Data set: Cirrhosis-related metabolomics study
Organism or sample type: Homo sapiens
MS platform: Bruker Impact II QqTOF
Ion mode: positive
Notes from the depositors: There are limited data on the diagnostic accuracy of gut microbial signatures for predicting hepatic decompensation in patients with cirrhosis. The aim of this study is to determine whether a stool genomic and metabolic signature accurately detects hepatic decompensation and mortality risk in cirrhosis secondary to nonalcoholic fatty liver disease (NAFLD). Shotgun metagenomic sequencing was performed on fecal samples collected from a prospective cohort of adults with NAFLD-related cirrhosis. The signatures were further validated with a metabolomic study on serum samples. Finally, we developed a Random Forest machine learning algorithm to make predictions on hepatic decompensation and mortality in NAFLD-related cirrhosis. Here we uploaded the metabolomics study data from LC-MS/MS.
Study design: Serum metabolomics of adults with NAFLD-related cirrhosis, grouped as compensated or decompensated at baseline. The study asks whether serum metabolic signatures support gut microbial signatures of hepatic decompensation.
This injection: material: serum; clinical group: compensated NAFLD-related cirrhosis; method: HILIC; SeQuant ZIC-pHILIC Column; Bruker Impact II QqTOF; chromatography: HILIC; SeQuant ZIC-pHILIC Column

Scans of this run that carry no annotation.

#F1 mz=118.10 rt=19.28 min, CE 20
118.09 100

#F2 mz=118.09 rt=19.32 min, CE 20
118.09 100

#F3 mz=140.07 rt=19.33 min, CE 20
83.03 100

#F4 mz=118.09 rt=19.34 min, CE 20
118.09 100

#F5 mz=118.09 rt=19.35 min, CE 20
118.09 100

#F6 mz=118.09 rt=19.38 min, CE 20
118.09 100

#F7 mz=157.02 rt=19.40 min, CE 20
98.98 100

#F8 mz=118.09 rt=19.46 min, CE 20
118.09 100

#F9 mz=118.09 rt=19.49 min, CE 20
118.09 100

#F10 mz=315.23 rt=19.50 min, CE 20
315.24 100

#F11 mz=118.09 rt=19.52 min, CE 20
118.09 100

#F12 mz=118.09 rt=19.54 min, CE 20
118.09 100
